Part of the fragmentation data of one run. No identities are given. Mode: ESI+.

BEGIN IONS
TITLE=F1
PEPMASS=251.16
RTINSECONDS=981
233.062 100
205.130 20
215.137 9
223.094 7
209.095 7
177.172 6
193.067 6
190.981 6
207.075 5
187.243 4
175.126 3
172.930 3
163.214 3
195.147 3
END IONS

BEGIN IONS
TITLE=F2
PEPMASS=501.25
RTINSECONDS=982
483.168 100
484.124 20
465.021 14
447.253 7
372.959 7
437.143 6
457.041 6
455.238 5
478.893 4
373.944 4
438.008 3
413.319 3
425.177 3
385.138 3
END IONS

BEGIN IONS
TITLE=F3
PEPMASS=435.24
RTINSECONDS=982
417.138 100
407.293 21
399.109 17
389.112 12
391.153 10
381.074 7
418.014 7
371.120 7
390.212 6
373.195 6
393.143 6
357.335 5
416.040 5
343.125 5
END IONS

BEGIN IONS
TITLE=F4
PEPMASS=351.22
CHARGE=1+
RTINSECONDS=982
333.044 100
315.059 17
304.996 16
334.111 8
287.152 4
321.149 4
291.145 4
297.217 4
319.163 4
309.928 3
332.147 3
323.300 3
306.003 3
304.028 3
END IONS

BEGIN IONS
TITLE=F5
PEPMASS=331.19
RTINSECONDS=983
313.118 100
285.256 28
295.222 15
303.035 13
123.032 13
267.108 10
271.241 5
221.190 5
273.145 5
239.192 4
243.106 4
195.003 4
228.974 4
253.100 4
END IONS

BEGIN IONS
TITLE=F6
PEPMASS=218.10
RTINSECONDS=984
176.021 100
200.070 23
168.010 9
186.121 9
174.092 4
126.038 3
158.072 3
172.118 3
175.134 3
203.134 3
176.902 3
137.979 2
201.010 2
END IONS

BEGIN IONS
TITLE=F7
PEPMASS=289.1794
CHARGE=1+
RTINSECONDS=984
271.123 100
243.250 13
253.257 10
229.157 8
261.153 7
231.056 4
245.237 4
230.229 3
272.102 3
274.067 3
246.268 3
247.257 3
244.234 2
150.919 2
END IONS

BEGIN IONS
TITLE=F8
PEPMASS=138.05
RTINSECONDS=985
95.927 100
96.912 23
119.973 22
110.098 17
109.035 8
55.027 4
121.001 3
END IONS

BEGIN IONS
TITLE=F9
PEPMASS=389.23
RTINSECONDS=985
181.121 100
371.197 90
209.085 84
353.123 13
343.262 13
345.341 9
179.140 8
180.022 8
166.103 7
193.199 7
259.238 7
331.227 5
327.294 4
329.176 4
END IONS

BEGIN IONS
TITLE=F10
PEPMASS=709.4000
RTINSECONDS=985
691.099 100
673.070 43
674.537 21
692.143 20
483.913 15
663.160 15
665.293 13
654.998 10
650.353 10
649.282 9
664.647 9
623.210 8
619.928 7
610.925 7
END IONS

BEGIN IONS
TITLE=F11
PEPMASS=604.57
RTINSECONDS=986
585.978 100
587.130 86
568.147 37
569.094 29
560.222 22
542.141 21
559.309 19
558.185 17
576.119 16
581.284 15
550.262 13
526.191 13
595.664 11
541.227 9
END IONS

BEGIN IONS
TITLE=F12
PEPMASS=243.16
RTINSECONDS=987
225.090 100
169.036 22
215.065 9
196.973 7
201.145 7
165.118 6
207.051 6
199.107 5
187.030 4
183.077 3
226.164 3
233.874 3
228.035 2
188.966 2
END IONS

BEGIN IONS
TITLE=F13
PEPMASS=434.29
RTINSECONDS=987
389.219 100
416.154 19
417.049 10
398.071 3
399.225 2
371.191 2
END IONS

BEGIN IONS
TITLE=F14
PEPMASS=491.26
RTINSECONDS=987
473.127 100
455.152 27
447.293 12
445.105 11
474.234 10
363.167 7
463.249 6
427.196 6
428.148 5
446.072 5
456.134 5
433.228 4
429.095 3
364.219 3
END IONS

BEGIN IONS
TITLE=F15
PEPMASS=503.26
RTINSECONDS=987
485.082 100
467.115 33
457.117 21
485.909 14
449.228 13
441.294 13
439.213 10
443.189 8
459.363 7
431.265 6
468.360 6
475.030 5
471.033 5
375.036 4
END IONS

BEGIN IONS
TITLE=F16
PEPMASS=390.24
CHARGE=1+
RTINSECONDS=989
372.078 100
181.078 89
182.060 73
210.145 64
209.036 62
373.031 38
344.165 20
345.213 16
180.073 8
166.138 8
354.048 7
193.172 7
348.415 7
194.094 7
END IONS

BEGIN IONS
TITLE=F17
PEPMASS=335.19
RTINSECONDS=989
317.050 100
289.120 19
299.161 12
281.078 7
303.067 5
270.901 5
233.145 4
261.153 4
275.267 4
273.101 4
293.236 4
243.119 3
307.039 3
229.098 3
END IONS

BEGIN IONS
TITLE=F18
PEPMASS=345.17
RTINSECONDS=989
327.094 100
309.087 17
298.989 16
301.164 9
285.173 7
313.086 6
281.160 6
328.082 6
317.063 5
326.101 4
229.118 4
271.085 4
283.212 4
300.055 4
END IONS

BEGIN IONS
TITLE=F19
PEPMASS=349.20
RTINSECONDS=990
331.092 100
313.083 18
303.095 14
321.136 6
289.029 5
330.142 5
285.355 5
331.991 4
304.000 4
275.111 4
305.250 4
284.815 4
222.127 3
271.261 3
END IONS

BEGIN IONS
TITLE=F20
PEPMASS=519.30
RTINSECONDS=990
501.211 100
483.216 27
447.482 12
473.744 11
473.012 10
502.183 9
475.231 7
465.176 7
391.186 5
429.228 5
456.249 5
457.170 4
500.676 4
392.061 4
END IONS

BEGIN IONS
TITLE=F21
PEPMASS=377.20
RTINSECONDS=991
359.091 100
331.177 22
358.106 17
341.107 15
312.994 9
360.241 9
317.090 8
332.154 8
299.069 7
249.133 5
302.924 5
271.182 5
340.163 4
249.934 4
END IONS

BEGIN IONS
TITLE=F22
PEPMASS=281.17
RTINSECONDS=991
263.087 100
235.115 20
245.218 13
221.122 8
253.023 7
264.241 6
207.041 5
236.049 5
239.186 4
237.124 4
266.174 4
217.139 3
183.114 2
203.023 2
END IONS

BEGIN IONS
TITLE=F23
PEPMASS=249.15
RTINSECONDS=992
231.017 100
203.072 16
150.947 15
189.073 11
136.924 11
221.120 8
191.084 5
193.027 4
175.054 4
213.229 3
205.148 3
206.873 3
160.967 3
185.033 3
END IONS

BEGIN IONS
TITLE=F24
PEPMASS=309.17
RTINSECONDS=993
291.082 100
263.093 18
273.123 12
231.049 9
249.173 7
281.133 6
245.078 5
292.124 4
247.133 4
290.133 3
235.187 3
277.055 3
229.223 3
267.167 2
END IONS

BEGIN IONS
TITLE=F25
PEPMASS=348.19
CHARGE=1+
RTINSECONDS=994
330.088 100
312.108 15
331.149 12
303.108 9
304.096 8
288.069 7
302.191 6
320.115 5
286.258 3
312.964 3
316.192 3
329.121 2
292.084 2
END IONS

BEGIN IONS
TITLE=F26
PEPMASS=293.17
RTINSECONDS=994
275.029 100
247.207 14
257.150 13
265.121 9
219.129 9
230.996 8
233.152 7
229.124 6
215.099 5
249.229 5
220.175 4
237.199 4
251.098 4
211.073 4
END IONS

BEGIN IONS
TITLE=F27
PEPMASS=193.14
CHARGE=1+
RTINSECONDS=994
119.950 100
118.960 69
174.980 11
164.907 4
100.949 3
150.992 2
99.942 2
END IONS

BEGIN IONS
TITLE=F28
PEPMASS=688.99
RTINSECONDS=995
671.102 100
670.186 100
652.234 24
645.283 21
587.454 19
653.189 19
480.329 18
423.350 16
529.465 12
661.286 10
647.030 10
427.080 10
560.502 9
627.215 9
END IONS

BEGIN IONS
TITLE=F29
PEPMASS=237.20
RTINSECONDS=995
219.037 100
176.998 20
191.138 20
192.136 12
209.090 11
195.071 9
162.961 7
201.035 7
178.035 5
220.146 5
207.127 4
192.915 4
173.002 4
174.948 3
END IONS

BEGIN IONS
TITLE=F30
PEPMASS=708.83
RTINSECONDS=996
690.189 100
691.269 55
673.152 37
664.069 27
674.222 14
665.120 14
636.887 12
536.394 11
647.118 11
663.222 10
413.255 10
519.407 10
666.356 9
380.075 8
END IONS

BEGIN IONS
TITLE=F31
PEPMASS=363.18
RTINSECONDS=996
345.049 100
317.244 13
327.166 13
344.154 9
303.148 6
346.036 6
299.176 6
319.108 4
285.150 4
257.009 3
275.079 3
318.189 3
326.221 3
309.253 3
END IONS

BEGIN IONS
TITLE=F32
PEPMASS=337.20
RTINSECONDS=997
235.011 100
319.069 96
305.037 24
207.083 15
151.082 15
301.203 15
291.202 14
189.161 11
277.176 9
287.088 8
209.099 7
263.045 7
273.012 5
309.120 5
END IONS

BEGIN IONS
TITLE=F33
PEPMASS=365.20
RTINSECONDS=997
347.045 100
319.035 17
329.108 11
320.120 7
301.290 6
348.003 4
337.142 4
345.986 4
305.267 4
311.291 3
290.761 3
330.227 3
277.043 2
283.128 2
END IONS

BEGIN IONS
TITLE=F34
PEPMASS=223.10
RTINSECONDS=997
148.917 100
205.028 97
138.948 16
177.106 13
163.088 12
181.076 10
164.962 5
187.021 5
195.112 5
204.080 5
167.143 3
147.977 3
205.906 3
151.019 3
END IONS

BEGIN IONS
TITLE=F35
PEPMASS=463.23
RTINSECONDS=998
445.058 100
427.208 23
444.106 17
417.207 15
446.138 13
399.010 11
419.122 7
435.059 6
334.925 4
418.184 3
409.279 3
299.238 3
375.140 3
233.203 3
END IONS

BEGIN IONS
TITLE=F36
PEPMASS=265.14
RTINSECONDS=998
247.062 100
219.010 21
205.147 15
237.206 8
223.077 6
191.086 5
248.209 5
229.097 5
203.117 4
201.123 4
159.179 4
187.041 3
221.116 3
209.098 3
END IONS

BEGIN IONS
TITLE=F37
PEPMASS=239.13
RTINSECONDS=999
179.055 100
220.990 88
193.016 12
197.012 9
211.172 8
181.057 5
203.193 4
221.943 3
207.008 2
END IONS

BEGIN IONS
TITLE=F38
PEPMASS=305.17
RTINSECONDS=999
287.082 100
259.064 19
269.070 16
245.035 10
287.790 9
277.243 9
261.241 7
231.126 5
247.101 5
286.069 4
263.224 4
241.121 4
251.172 3
243.013 3
END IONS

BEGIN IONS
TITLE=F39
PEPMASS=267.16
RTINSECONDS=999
249.055 100
221.078 15
231.100 12
235.176 7
239.093 7
250.222 5
225.006 5
207.017 4
223.168 4
204.900 3
209.075 3
252.206 3
211.093 3
222.080 3
END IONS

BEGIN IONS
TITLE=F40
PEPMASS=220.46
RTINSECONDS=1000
202.022 100
203.006 61
175.104 23
204.111 22
193.049 21
178.063 19
191.938 18
179.116 11
176.940 9
176.063 9
150.116 8
164.093 7
151.097 7
162.016 6
END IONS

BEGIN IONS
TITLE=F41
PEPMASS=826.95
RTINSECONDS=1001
808.998 100
808.138 67
550.984 32
710.024 30
799.204 29
674.010 29
487.342 24
764.221 23
547.340 23
790.075 22
763.114 20
508.817 19
370.345 17
481.036 15
END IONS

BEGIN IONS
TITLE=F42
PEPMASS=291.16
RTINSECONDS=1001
273.079 100
245.092 25
255.115 10
263.159 8
197.063 5
249.196 5
235.144 5
216.957 4
231.034 4
189.009 4
233.077 4
227.108 4
213.022 3
163.058 3
END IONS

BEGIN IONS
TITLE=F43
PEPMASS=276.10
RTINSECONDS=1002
258.017 100
247.993 22
230.176 15
134.026 13
259.289 10
180.058 9
244.124 9
240.052 7
257.068 6
249.224 6
234.185 5
216.235 5
218.096 5
231.107 5
END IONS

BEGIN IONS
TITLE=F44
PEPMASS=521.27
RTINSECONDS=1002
503.056 100
485.071 30
475.033 20
476.069 13
467.104 8
374.722 8
504.018 8
447.125 8
477.036 7
381.215 5
393.383 5
439.168 4
478.141 4
458.153 4
END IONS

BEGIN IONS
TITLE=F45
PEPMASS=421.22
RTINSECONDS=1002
403.121 100
385.180 27
375.225 18
294.055 16
376.039 7
404.064 6
402.363 6
359.250 5
389.258 5
361.243 4
393.381 4
253.089 4
385.982 4
377.199 4
END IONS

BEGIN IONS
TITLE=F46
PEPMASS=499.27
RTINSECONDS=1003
481.088 100
463.104 20
455.111 18
371.329 15
453.138 13
435.327 10
482.144 8
437.181 7
372.055 7
451.110 6
445.377 5
421.188 5
453.690 4
470.972 4
END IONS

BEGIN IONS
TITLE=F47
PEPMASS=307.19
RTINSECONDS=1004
289.034 100
261.066 19
271.077 15
247.207 9
169.071 6
243.019 5
279.081 5
265.045 4
233.169 4
290.076 3
245.091 3
251.020 3
189.082 2
262.098 2
END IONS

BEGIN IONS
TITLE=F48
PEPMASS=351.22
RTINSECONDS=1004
333.105 100
315.150 22
305.186 12
332.366 6
307.176 6
323.078 5
334.077 5
289.083 4
306.226 4
291.186 3
287.171 3
297.346 3
319.122 3
245.208 3
END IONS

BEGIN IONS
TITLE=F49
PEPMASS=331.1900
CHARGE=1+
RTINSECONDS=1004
313.097 100
295.169 27
285.176 12
203.092 8
267.065 8
303.275 7
271.253 7
257.270 5
247.174 3
313.900 3
249.047 3
201.094 3
239.238 3
159.135 3
END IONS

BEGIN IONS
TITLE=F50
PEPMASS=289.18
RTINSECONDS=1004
271.072 100
243.121 20
252.994 12
245.239 12
229.125 9
247.190 6
215.181 6
257.077 5
225.150 5
261.321 5
201.018 4
231.139 4
233.164 3
187.145 3
END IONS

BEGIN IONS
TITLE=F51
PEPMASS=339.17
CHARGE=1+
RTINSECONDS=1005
324.131 100
321.041 52
325.131 20
293.104 9
309.132 8
323.015 6
303.123 6
236.110 6
311.198 5
322.120 5
296.161 4
306.124 4
295.114 3
297.032 3
END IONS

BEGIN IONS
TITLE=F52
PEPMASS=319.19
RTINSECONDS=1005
301.111 100
273.051 22
283.163 12
255.255 9
259.098 8
245.171 6
275.130 6
291.292 6
241.132 6
257.153 5
233.050 4
237.106 4
288.768 3
235.098 3
END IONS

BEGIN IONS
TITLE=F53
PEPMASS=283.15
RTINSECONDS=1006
265.063 100
247.160 25
223.117 22
255.038 20
237.062 19
138.963 10
205.137 10
219.188 9
153.062 8
265.942 7
251.063 7
241.076 7
239.237 6
225.116 6
END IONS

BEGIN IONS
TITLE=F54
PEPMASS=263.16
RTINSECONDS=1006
245.091 100
203.048 17
217.075 15
235.130 14
221.032 10
227.005 9
233.002 8
219.240 6
231.053 5
193.110 5
189.072 4
246.264 4
174.978 3
236.043 3
END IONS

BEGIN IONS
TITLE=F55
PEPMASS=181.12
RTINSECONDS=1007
134.997 100
163.050 90
144.979 17
107.009 16
138.991 15
120.960 11
94.939 11
123.009 8
153.093 7
125.051 6
92.991 4
137.111 4
80.898 4
164.148 3
END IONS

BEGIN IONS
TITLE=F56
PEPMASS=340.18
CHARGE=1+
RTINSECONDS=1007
324.147 100
325.111 66
323.035 27
322.025 17
326.292 7
309.970 6
309.074 5
321.101 4
105.057 4
283.094 3
305.157 3
312.181 3
294.994 3
296.960 3
END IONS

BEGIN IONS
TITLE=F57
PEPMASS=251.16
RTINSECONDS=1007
233.122 100
193.144 26
205.038 17
191.011 6
215.045 6
209.159 6
187.104 5
195.177 4
177.146 4
223.180 3
173.100 3
167.064 3
163.144 2
147.045 2
END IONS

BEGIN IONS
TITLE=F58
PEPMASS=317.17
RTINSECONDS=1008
299.104 100
271.113 21
281.135 16
257.105 11
253.185 10
275.107 9
289.204 8
217.033 7
255.114 6
243.114 5
263.107 5
215.041 4
273.147 4
261.062 4
END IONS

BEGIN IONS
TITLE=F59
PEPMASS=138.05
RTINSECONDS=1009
96.001 100
96.892 38
119.978 35
109.925 31
94.993 12
121.032 6
93.040 5
69.996 4
80.995 3
54.940 2
END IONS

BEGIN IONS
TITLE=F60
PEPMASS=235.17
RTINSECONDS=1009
217.095 100
175.029 41
179.006 28
189.075 24
198.999 17
207.153 12
193.113 9
190.936 9
161.077 9
177.012 7
205.107 6
165.123 6
147.055 5
133.086 4
END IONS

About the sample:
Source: Ircinia campana
Instrument: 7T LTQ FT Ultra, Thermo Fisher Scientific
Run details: setting: near-shore hard bottom reef; method: reverse phase LC, positive ESI, FT-ICR; treatment: inhalant reef water; material: seawater dissolved organic matter extract
Dataset: MetaboLights MTBLS281 - GNPS Sponge exhalent seawater contains a unique chemical profile of dissolved organic matter
